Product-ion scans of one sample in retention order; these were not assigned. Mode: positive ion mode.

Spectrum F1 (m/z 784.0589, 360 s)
117.088	43
175.133	61
215.142	30
233.175	44
365.138	71
366.142	40
447.305	30
737.503	39
781.595	27
784.059	100

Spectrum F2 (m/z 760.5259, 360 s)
99.074	30
108.080	42
115.071	36
117.086	82
137.102	39
166.124	38
175.129	100
233.173	82
262.195	41
291.219	33

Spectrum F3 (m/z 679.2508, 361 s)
117.086	4
337.104	41
338.108	8
365.136	100
366.140	18
367.141	5
677.475	4

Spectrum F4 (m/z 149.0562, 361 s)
105.029	10
121.024	6
123.965	4
149.056	100

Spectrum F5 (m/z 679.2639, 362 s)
267.177	6
305.872	5
337.104	44
338.109	9
365.134	100
366.139	19
380.244	4
389.249	4

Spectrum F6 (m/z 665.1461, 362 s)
99.075	23
108.081	46
117.086	100
137.103	48
166.124	49
175.130	77
195.148	32
233.174	50
663.464	59
663.514	36

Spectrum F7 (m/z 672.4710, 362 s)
108.081	41
115.070	34
117.087	51
157.122	33
175.130	100
195.151	31
233.170	66
244.163	29
389.251	30
425.374	38

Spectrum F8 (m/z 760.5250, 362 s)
108.081	63
115.070	38
117.087	84
137.103	38
157.118	34
166.123	34
175.130	100
233.174	85
262.196	41
291.217	37

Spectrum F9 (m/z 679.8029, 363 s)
117.088	4
337.104	53
338.118	5
365.135	100
366.138	17
677.484	4

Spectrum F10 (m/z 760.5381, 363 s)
108.081	31
115.070	33
117.086	88
137.104	31
157.118	26
166.127	25
175.130	100
204.152	27
233.175	64
291.218	22

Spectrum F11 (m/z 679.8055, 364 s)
273.186	4
337.104	56
338.104	11
365.136	100
366.136	34
367.144	5
409.264	5
467.311	4

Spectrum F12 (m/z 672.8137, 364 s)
108.082	48
115.068	39
117.085	100
137.104	42
166.125	41
175.129	47
215.145	36
233.174	85
411.367	39
447.296	36

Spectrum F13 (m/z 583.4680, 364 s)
108.080	25
125.090	21
135.112	23
267.157	16
395.365	100
396.365	17
413.373	22
483.363	21
581.435	24
581.474	28

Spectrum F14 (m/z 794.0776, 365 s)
117.086	49
137.103	22
166.124	29
175.131	100
204.148	23
233.173	74
262.190	24
291.216	49
425.317	20
792.551	20

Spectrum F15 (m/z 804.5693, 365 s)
99.075	51
115.069	41
117.086	91
175.130	71
186.122	76
215.140	72
233.172	79
244.165	100
273.184	50
801.560	42

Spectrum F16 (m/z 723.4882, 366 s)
117.087	9
495.265	19
551.330	19
552.333	10
607.392	36
608.390	11
663.455	100
664.457	46
665.458	17
685.435	19

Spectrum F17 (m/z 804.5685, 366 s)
117.086	84
157.100	42
175.129	90
186.121	96
215.143	100
233.170	42
244.166	60
302.205	44
331.224	49
447.291	68

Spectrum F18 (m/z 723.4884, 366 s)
175.129	11
495.267	28
551.328	38
552.331	10
607.389	46
608.400	15
663.454	100
664.456	33
665.461	9
685.432	16

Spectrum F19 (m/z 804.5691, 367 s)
117.085	96
186.120	100
215.144	80
244.164	77
273.185	75
331.225	63
447.296	58
505.336	56
563.374	51
621.418	54

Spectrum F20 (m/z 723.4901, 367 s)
439.203	9
495.268	19
551.328	26
552.333	9
607.393	36
608.392	12
663.454	100
664.456	43
665.461	9
685.436	20

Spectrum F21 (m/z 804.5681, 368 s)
117.085	89
186.121	100
215.143	88
244.166	82
273.186	63
302.206	90
447.291	88
505.336	64
563.378	61
801.036	67

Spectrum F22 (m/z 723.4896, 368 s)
439.202	8
495.265	17
551.327	30
552.329	13
607.390	44
608.395	16
663.455	100
664.456	44
665.459	14
685.435	18

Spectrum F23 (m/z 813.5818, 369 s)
117.087	36
175.133	25
233.174	19
447.294	21
505.344	31
563.371	21
679.465	25
810.602	20
812.076	24
813.576	100

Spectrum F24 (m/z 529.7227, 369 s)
87.037	22
99.075	20
108.079	57
115.071	22
117.086	100
137.102	33
157.119	24
175.130	47
233.172	37
309.222	14

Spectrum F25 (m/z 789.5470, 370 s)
108.080	51
115.071	35
117.086	81
137.103	64
166.123	38
175.130	100
204.152	42
233.173	97
262.195	44
291.217	53

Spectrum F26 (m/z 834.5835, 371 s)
115.107	98
117.086	62
173.078	41
173.151	100
185.130	64
214.153	72
233.173	52
243.176	56
244.163	52
273.182	54

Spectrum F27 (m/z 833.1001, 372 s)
115.105	37
173.079	39
173.150	100
175.129	42
214.154	55
233.172	82
243.173	63
330.239	49
621.420	40
679.471	43

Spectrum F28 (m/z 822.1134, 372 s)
115.069	26
115.107	49
117.087	100
173.153	28
175.129	70
233.171	87
262.193	26
349.257	25
355.075	35
818.569	26

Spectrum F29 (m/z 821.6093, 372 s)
115.072	45
115.107	50
117.086	100
137.103	36
173.150	67
175.130	83
231.195	36
233.172	53
355.072	31
817.569	32

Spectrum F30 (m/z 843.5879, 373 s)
117.085	6
157.116	5
175.128	7
214.152	5
783.521	4
783.870	5
840.619	5
841.114	7
841.604	10
843.590	100

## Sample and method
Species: Homo sapiens
Mass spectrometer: maXis
Study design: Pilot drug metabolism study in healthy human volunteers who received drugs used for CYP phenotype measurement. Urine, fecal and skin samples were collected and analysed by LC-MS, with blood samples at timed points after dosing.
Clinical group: healthy
Material: skin
Dataset: DrugMetabolism
Keywords: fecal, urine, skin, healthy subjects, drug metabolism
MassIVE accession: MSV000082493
